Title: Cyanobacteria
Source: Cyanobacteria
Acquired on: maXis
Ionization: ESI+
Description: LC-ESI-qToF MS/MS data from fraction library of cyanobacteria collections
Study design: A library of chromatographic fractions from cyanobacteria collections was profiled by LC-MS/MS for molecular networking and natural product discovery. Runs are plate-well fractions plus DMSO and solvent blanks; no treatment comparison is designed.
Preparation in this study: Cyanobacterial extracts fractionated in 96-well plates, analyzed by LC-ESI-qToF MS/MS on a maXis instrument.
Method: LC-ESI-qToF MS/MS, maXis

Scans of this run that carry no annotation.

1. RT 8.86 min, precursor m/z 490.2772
[187.045,75], [223.081,58], [233.084,55], [239.087,68], [265.962,64], [279.197,58], [280.192,64], [306.181,70], [310.207,77], [319.050,71], [331.303,70], [387.413,78], [397.261,58], [407.084,60], [431.167,59], [442.808,64], [443.776,58], [446.867,68], [449.923,56], [458.738,58], [467.829,60], [470.274,56], [473.303,59], [476.478,63], [487.318,100], [488.266,60], [488.325,59], [488.751,71]

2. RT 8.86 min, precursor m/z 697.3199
[65.940,7], [148.074,11], [158.965,5], [178.082,11], [194.933,6], [260.198,25], [261.202,6], [276.190,9], [323.205,14], [366.238,16], [368.262,8], [368.910,6], [370.233,16], [370.275,9], [382.236,8], [398.266,100], [399.267,26], [402.213,16], [403.220,8], [404.220,7], [433.235,15], [461.224,8], [463.227,8], [476.218,6], [490.260,7], [525.190,7], [601.816,6], [693.473,5]

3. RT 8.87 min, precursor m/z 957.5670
[490.268,100], [491.271,30], [492.266,41], [493.269,15], [494.565,11], [495.565,4]

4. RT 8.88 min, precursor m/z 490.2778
[231.129,63], [232.055,100], [288.921,63], [294.936,60], [470.273,75], [471.293,70], [487.334,70]

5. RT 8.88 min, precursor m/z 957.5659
[490.267,100], [491.269,23], [492.263,40], [493.264,14], [494.563,6]

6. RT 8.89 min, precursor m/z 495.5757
[143.995,8], [158.960,8], [216.059,9], [221.911,8], [226.954,19], [229.069,12], [240.267,8], [255.946,8], [270.282,9], [288.919,10], [289.906,9], [313.256,8], [327.931,10], [332.880,8], [356.890,8], [357.157,8], [367.836,10], [390.246,7], [401.967,13], [463.276,10], [468.439,9], [481.395,10], [486.325,11], [490.785,10], [492.267,100], [492.551,12], [493.268,81], [493.333,9]

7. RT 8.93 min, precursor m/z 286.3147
[58.023,4], [102.091,5], [116.106,5], [143.139,4], [151.146,6], [158.114,5], [201.083,4], [217.093,4], [217.992,5], [221.112,5], [229.078,4], [241.138,4], [249.930,4], [267.900,4], [269.309,6], [282.740,4], [284.293,100], [284.344,6]

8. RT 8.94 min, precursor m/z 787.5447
[123.121,5], [226.948,5], [228.949,6], [286.881,6], [362.940,4], [371.223,5], [378.909,6], [421.260,5], [441.289,6], [442.854,5], [447.907,4], [448.329,5], [459.250,5], [491.316,5], [492.287,5], [495.578,5], [499.116,6], [523.807,5], [544.558,6], [591.350,4], [611.055,6], [655.154,5], [659.777,5], [701.347,5], [701.484,5], [785.455,5], [785.517,5], [787.534,100]

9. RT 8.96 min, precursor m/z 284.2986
[102.097,100], [116.103,87], [144.150,100], [159.188,67], [187.172,92], [281.245,67], [282.067,81], [282.140,89]

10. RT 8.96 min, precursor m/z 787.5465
[193.128,61], [215.054,83], [226.950,59], [235.090,63], [278.914,66], [295.932,64], [298.178,86], [301.169,69], [349.228,64], [350.207,95], [355.189,98], [381.100,59], [382.862,59], [399.031,78], [401.935,64], [432.183,59], [467.557,97], [517.201,66], [531.712,69], [556.845,59], [573.395,81], [634.978,73], [691.774,64], [717.903,66], [718.852,69], [731.178,61], [741.700,59], [785.506,100]

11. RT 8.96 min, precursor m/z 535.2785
[108.087,63], [109.061,49], [129.987,51], [207.105,59], [238.850,73], [249.174,58], [251.085,59], [265.131,70], [265.955,59], [277.798,63], [283.164,56], [330.923,56], [406.252,66], [419.183,58], [427.405,49], [429.238,63], [433.235,58], [434.256,100], [435.256,81], [447.220,49], [460.214,55], [462.231,53], [487.339,69], [507.275,62], [516.444,59], [532.339,62], [533.149,53], [533.314,58]

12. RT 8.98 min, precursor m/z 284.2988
[111.942,71], [125.096,63], [127.146,77], [130.126,100], [135.117,70], [141.953,75], [158.155,75], [173.915,64], [186.182,84], [193.194,98], [200.198,70], [220.931,93], [221.230,88], [224.224,100], [226.102,70], [229.003,96], [236.974,66], [247.230,64], [266.273,70], [271.760,68]

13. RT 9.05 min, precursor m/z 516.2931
[107.974,38], [130.037,39], [157.081,35], [158.963,47], [173.085,56], [177.075,37], [241.015,39], [245.126,37], [261.177,37], [264.931,57], [265.171,44], [266.917,39], [267.168,44], [270.316,46], [272.185,47], [326.107,45], [357.847,41], [368.341,45], [372.716,40], [395.696,38], [425.220,38], [431.701,40], [458.343,40], [477.287,35], [503.318,47], [513.269,41], [514.302,73], [514.344,100]

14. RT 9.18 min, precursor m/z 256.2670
[97.102,92], [109.103,92], [133.106,73], [135.111,92], [166.162,85], [189.103,88], [201.185,77], [207.176,88], [219.225,79], [222.963,73], [237.895,100], [239.149,79], [240.830,81]

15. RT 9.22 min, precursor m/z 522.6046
[158.967,30], [184.890,32], [256.291,32], [268.304,34], [270.312,100], [272.322,30], [280.875,25], [287.823,30], [291.977,28], [295.231,27], [317.197,28], [351.281,37], [415.191,28], [441.168,32], [453.162,24], [460.407,26], [476.092,26], [502.380,29], [509.404,28]

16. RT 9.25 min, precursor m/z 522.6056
[123.116,19], [146.092,21], [177.114,21], [226.957,23], [268.304,21], [270.316,27], [285.245,23], [285.302,19], [301.180,19], [302.055,22], [310.768,20], [315.229,23], [315.943,21], [320.859,26], [388.855,30], [405.840,33], [425.519,22], [428.246,20], [449.442,21], [451.021,20], [473.789,25], [487.432,24], [492.786,21], [502.420,22], [503.300,23], [507.855,22], [520.394,21], [520.584,100]

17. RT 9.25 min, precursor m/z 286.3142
[97.104,89], [141.967,62], [190.883,79], [198.849,55], [203.075,62], [220.030,64], [233.148,68], [243.884,67], [268.301,74], [284.295,47], [284.326,100]

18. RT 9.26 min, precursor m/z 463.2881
[155.107,60], [158.967,57], [165.111,48], [226.948,47], [242.289,56], [270.316,55], [304.123,49], [311.207,64], [356.294,48], [357.290,53], [390.715,76], [393.205,100], [395.233,63], [430.238,53], [430.923,56], [460.338,51], [460.936,73], [461.263,59]

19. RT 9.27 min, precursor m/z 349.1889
[109.099,83], [181.089,87], [189.090,85], [224.890,81], [226.942,87], [250.834,75], [259.218,100], [299.694,87], [300.867,73], [302.689,67], [306.141,75], [347.178,83]

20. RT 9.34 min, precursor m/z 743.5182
[162.013,17], [197.985,15], [200.953,16], [226.950,26], [267.161,14], [278.217,16], [352.237,13], [362.926,15], [385.233,25], [386.230,18], [387.249,19], [408.209,15], [447.250,22], [453.540,16], [469.934,16], [473.921,13], [536.880,16], [634.322,24], [635.310,21], [651.334,20], [652.309,24], [665.213,15], [676.383,15], [706.533,14], [724.353,100], [725.352,55], [726.347,25], [741.477,19]

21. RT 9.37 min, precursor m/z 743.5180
[158.964,4], [175.115,4], [200.957,4], [226.952,9], [284.205,4], [299.205,4], [333.971,5], [375.230,4], [385.232,9], [386.234,6], [402.268,5], [448.257,6], [472.902,7], [478.245,4], [502.238,6], [540.886,9], [543.286,4], [574.231,4], [634.310,6], [635.316,5], [650.313,4], [709.451,4], [724.353,27], [725.349,24], [726.358,5], [729.416,4], [741.491,5], [743.507,100]

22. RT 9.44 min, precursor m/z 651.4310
[155.085,47], [164.067,40], [199.982,52], [209.130,49], [213.077,54], [226.954,60], [243.941,45], [265.972,45], [268.963,51], [274.214,88], [304.221,50], [311.193,59], [320.877,49], [338.153,39], [355.228,47], [370.150,55], [370.183,100], [370.227,55], [371.186,72], [372.187,45], [430.907,41], [457.287,54], [621.938,41], [632.776,42], [642.733,50], [648.913,52], [649.319,43], [649.451,58]

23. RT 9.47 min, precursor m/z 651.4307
[133.081,43], [158.961,62], [188.975,51], [226.950,51], [242.923,40], [265.966,47], [274.215,44], [275.218,41], [283.176,38], [306.176,55], [362.932,59], [369.110,41], [369.175,51], [370.178,45], [371.186,44], [377.107,53], [427.284,40], [456.258,45], [518.820,45], [583.691,44], [603.010,41], [607.142,40], [619.346,49], [620.426,48], [631.471,40], [646.291,40], [649.001,41], [649.444,100]

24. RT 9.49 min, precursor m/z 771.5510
[158.965,65], [161.113,38], [177.157,36], [201.159,38], [223.150,42], [226.948,81], [227.068,36], [248.208,34], [301.163,35], [324.269,34], [346.100,37], [362.667,38], [364.873,33], [382.330,42], [430.915,88], [434.260,40], [461.283,55], [462.241,35], [478.213,35], [498.898,62], [499.934,36], [524.459,35], [561.345,41], [566.819,44], [566.897,35], [684.321,35], [768.452,40], [769.518,100]

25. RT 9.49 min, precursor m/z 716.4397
[172.107,61], [174.949,57], [200.057,72], [206.044,67], [226.946,91], [226.978,84], [279.184,68], [321.861,58], [357.143,55], [367.905,57], [373.143,57], [377.094,64], [424.245,57], [432.233,64], [442.260,64], [447.280,61], [460.227,100], [460.936,57], [462.241,96], [472.204,70], [551.631,57], [586.144,62], [632.409,59], [662.459,65], [697.552,67], [701.457,81], [713.445,74], [714.382,62]

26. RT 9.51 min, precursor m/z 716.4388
[158.965,29], [226.953,59], [243.182,40], [287.178,30], [294.940,30], [330.137,29], [361.228,30], [378.153,40], [424.240,32], [432.226,100], [434.225,28], [442.875,30], [444.859,37], [447.906,29], [460.223,69], [461.227,38], [473.195,30], [533.329,32], [634.407,34], [651.815,33], [655.627,28], [670.706,33], [698.455,30], [712.778,29], [713.467,28], [713.889,34], [714.430,38], [714.906,58]

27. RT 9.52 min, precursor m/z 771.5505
[158.966,31], [226.950,100], [261.173,29], [265.173,28], [318.155,27], [388.927,30], [405.234,31], [420.819,29], [429.082,30], [430.910,69], [439.280,28], [466.538,32], [484.856,28], [494.555,25], [498.903,37], [566.883,41], [567.904,30], [619.450,31], [630.898,28], [634.412,27], [672.439,30], [702.396,35], [702.860,25], [706.484,29], [754.534,27], [765.115,26], [767.418,28], [769.521,42]

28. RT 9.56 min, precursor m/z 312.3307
[149.083,85], [185.871,76], [227.017,69], [241.896,85], [267.890,66], [270.277,71], [273.217,100], [284.114,75], [310.303,51]

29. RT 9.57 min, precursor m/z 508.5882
[116.046,68], [119.089,74], [128.950,62], [156.986,77], [215.084,58], [298.750,54], [301.274,60], [329.055,65], [343.171,57], [346.786,58], [366.087,55], [373.955,100], [397.293,60], [408.210,68], [411.869,75], [437.231,60], [441.283,54], [465.164,55], [468.368,58], [471.101,52], [503.318,69], [506.296,57]

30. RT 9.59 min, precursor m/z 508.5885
[177.123,4], [226.952,5], [256.266,4], [270.324,4], [283.213,4], [301.171,4], [301.962,4], [309.038,4], [325.917,5], [327.205,4], [346.794,4], [372.978,5], [393.894,4], [437.236,4], [439.198,4], [447.378,4], [447.786,4], [449.785,4], [450.380,4], [467.529,4], [472.271,5], [492.540,4], [493.415,4], [505.277,4], [505.532,4], [506.277,4], [506.309,5], [508.583,100]

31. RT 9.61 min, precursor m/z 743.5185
[123.077,32], [158.961,60], [200.949,32], [219.092,34], [226.951,89], [259.150,37], [290.924,36], [327.928,29], [335.234,27], [353.250,34], [362.927,62], [385.309,29], [401.940,28], [441.896,27], [469.926,33], [472.934,39], [565.858,28], [605.406,41], [608.892,30], [620.489,36], [671.950,29], [692.515,28], [700.878,29], [705.534,47], [716.791,32], [721.937,28], [724.551,100], [725.407,30]

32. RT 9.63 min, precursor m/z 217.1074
[135.095,5], [154.080,4], [156.095,4], [176.091,4], [204.055,5], [204.886,5], [215.086,6], [215.121,12], [217.104,100]

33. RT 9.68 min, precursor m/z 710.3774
[158.958,10], [173.080,13], [175.128,11], [215.148,9], [226.951,17], [257.239,12], [277.149,9], [286.245,11], [300.163,9], [372.824,9], [388.889,9], [424.269,10], [437.152,9], [473.233,16], [510.902,9], [574.461,10], [616.297,13], [620.326,9], [636.334,100], [637.336,33], [638.357,14], [664.329,25], [665.336,20], [666.321,14], [667.546,9], [674.491,9], [707.460,13], [708.421,10]

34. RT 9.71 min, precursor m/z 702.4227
[123.119,7], [164.072,8], [200.114,7], [220.059,9], [226.950,40], [246.965,7], [252.883,7], [279.187,10], [291.192,7], [362.925,17], [363.931,9], [376.294,7], [428.201,7], [430.913,46], [431.921,11], [446.206,100], [447.207,35], [448.202,26], [449.209,19], [498.908,25], [502.840,7], [566.891,9], [571.667,7], [634.470,8], [639.426,9], [679.399,8], [699.476,30], [700.485,19]

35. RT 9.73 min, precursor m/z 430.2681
[133.081,5], [226.948,20], [358.307,100], [359.310,30], [394.279,18], [395.285,4], [396.284,3]

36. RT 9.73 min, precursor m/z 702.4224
[129.079,19], [155.106,16], [156.983,15], [158.960,54], [165.049,16], [226.951,62], [230.118,16], [279.183,15], [294.940,25], [298.890,17], [321.133,13], [331.153,14], [381.224,16], [430.912,23], [431.910,14], [446.203,100], [447.205,19], [448.199,48], [449.204,17], [487.374,17], [498.901,23], [566.894,19], [573.180,15], [673.393,14], [699.175,13], [699.328,14], [699.458,27], [700.482,16]

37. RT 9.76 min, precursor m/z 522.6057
[131.070,22], [196.060,29], [241.889,24], [250.921,26], [270.276,31], [270.313,37], [284.288,44], [286.254,25], [317.977,26], [320.860,33], [354.822,27], [366.379,24], [385.175,25], [388.852,25], [389.295,28], [409.714,29], [411.678,27], [412.834,28], [445.878,24], [455.274,25], [483.025,30], [485.794,33], [486.812,24], [508.828,25], [519.367,38], [520.371,29], [520.578,100], [520.641,34]

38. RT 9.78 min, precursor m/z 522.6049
[226.949,32], [228.952,20], [233.127,23], [238.912,19], [266.049,25], [270.279,22], [270.313,53], [283.165,21], [291.224,19], [298.320,26], [318.911,24], [320.865,36], [336.956,20], [349.188,24], [350.196,19], [354.380,23], [357.147,23], [387.210,21], [387.280,22], [389.854,24], [398.909,20], [407.815,21], [419.693,19], [464.528,20], [485.281,21], [486.295,22], [520.305,20], [520.583,100]

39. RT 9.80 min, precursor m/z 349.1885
[137.094,73], [137.131,62], [160.131,65], [250.893,60], [256.852,63], [273.111,70], [281.901,70], [303.676,63], [318.162,93], [329.252,58], [346.289,75], [347.134,65], [347.201,100], [347.261,78], [347.290,98]

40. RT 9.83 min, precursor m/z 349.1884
[129.983,62], [142.091,42], [165.080,54], [188.143,51], [264.199,45], [281.977,48], [297.084,51], [332.321,50], [346.241,49], [347.127,44], [347.186,39], [347.239,38], [347.291,100], [347.657,42]

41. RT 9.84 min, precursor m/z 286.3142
[92.965,17], [97.064,18], [103.074,32], [117.089,27], [131.067,18], [135.115,22], [139.108,27], [149.134,19], [159.139,18], [187.170,23], [215.048,29], [217.099,20], [219.201,18], [220.932,40], [222.968,18], [230.149,19], [239.149,26], [243.883,23], [245.871,29], [246.884,18], [247.246,19], [262.087,23], [267.273,17], [268.294,35], [270.244,20], [284.181,41], [284.293,100], [284.328,53]

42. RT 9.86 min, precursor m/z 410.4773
[95.086,5], [100.078,4], [109.100,4], [133.098,5], [139.148,6], [143.032,5], [172.047,5], [173.009,5], [182.160,6], [183.173,4], [184.168,5], [187.892,5], [193.192,4], [194.936,5], [210.190,4], [217.032,6], [231.083,6], [240.903,5], [254.243,5], [301.173,5], [312.310,5], [319.305,9], [326.193,5], [336.326,34], [337.328,13], [338.335,6], [344.229,5], [410.471,100]

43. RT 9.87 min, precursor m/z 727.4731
[158.962,63], [175.115,77], [226.945,60], [243.943,66], [252.872,100], [266.183,84], [307.838,74], [333.226,81], [349.177,58], [385.231,66], [390.298,73], [421.906,87], [442.875,56], [456.848,63], [508.582,45], [523.616,65], [524.823,84], [558.449,58], [567.819,56], [583.977,58], [590.232,71], [592.815,47], [646.810,61], [647.484,56], [657.372,65], [681.154,60], [685.453,40], [686.389,58]

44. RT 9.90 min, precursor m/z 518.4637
[121.058,51], [221.142,52], [226.950,100], [243.937,54], [245.111,56], [264.264,55], [270.311,85], [294.237,49], [301.180,51], [307.238,55], [315.887,66], [382.299,55], [387.014,52], [448.249,83], [453.104,51], [479.176,65], [485.273,65], [486.304,76], [504.305,63], [515.291,52], [516.298,39], [516.348,49], [516.476,58], [516.509,66], [518.464,97]

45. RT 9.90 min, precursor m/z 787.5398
[122.092,7], [158.964,15], [226.952,14], [243.942,7], [245.064,6], [263.194,9], [331.172,6], [352.857,6], [362.918,6], [363.923,7], [388.845,7], [430.911,6], [447.895,6], [493.843,7], [494.564,6], [514.868,6], [515.410,7], [546.399,7], [574.775,8], [583.877,6], [587.460,8], [589.387,7], [597.270,8], [700.473,8], [770.499,6], [784.367,7], [785.500,9], [787.534,100]

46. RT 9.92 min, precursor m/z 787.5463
[122.098,79], [145.101,64], [158.967,76], [172.978,58], [200.947,63], [226.949,100], [275.178,76], [275.224,63], [295.156,88], [337.066,76], [346.797,72], [354.096,73], [362.930,70], [383.152,60], [431.920,75], [444.670,60], [465.220,67], [482.935,67], [491.339,66], [513.108,58], [515.372,70], [566.877,61], [592.445,70], [604.549,61], [761.823,66], [769.534,66], [783.501,81], [786.035,69]

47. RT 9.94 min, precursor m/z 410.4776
[91.056,74], [186.227,78], [187.058,72], [214.253,69], [269.900,65], [273.022,89], [278.837,87], [301.059,78], [302.175,96], [320.299,78], [355.696,67], [366.338,81], [385.230,100], [391.325,87]

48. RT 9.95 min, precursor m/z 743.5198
[149.095,45], [158.957,43], [208.138,68], [226.950,100], [243.934,40], [265.966,46], [301.176,63], [301.885,42], [317.090,42], [350.815,38], [355.178,39], [364.918,54], [407.296,38], [430.915,43], [444.241,47], [451.296,69], [451.346,40], [468.901,42], [540.866,43], [605.889,54], [611.876,42], [673.890,38], [674.815,43], [675.782,44], [719.868,39], [730.372,43], [741.441,42], [741.479,63]

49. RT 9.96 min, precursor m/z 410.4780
[134.142,67], [185.061,100], [227.002,88], [253.261,63], [344.173,95], [372.312,61], [379.277,61]

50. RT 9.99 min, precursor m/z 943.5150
[188.168,31], [190.021,27], [223.254,27], [227.070,100], [295.094,33], [297.280,29], [321.027,27], [333.331,30], [357.282,31], [376.310,26], [431.141,43], [448.147,26], [494.829,28], [508.860,30], [522.869,35], [540.591,50], [549.646,33], [583.664,27], [653.644,31], [743.248,28], [805.263,43], [809.744,27], [810.310,59], [845.011,28], [884.142,30], [907.494,28], [924.000,27], [925.013,39]

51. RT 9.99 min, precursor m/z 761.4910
[135.079,41], [210.150,28], [219.038,30], [229.080,29], [295.095,33], [318.382,28], [338.102,31], [355.020,42], [355.080,30], [362.328,41], [402.155,34], [445.516,30], [475.534,31], [483.088,37], [504.515,100], [506.514,70], [533.542,28], [533.592,33], [543.943,30], [544.700,29], [559.486,28], [600.210,36], [696.447,30], [724.855,29], [729.843,33], [757.962,37], [758.925,53], [759.839,48]
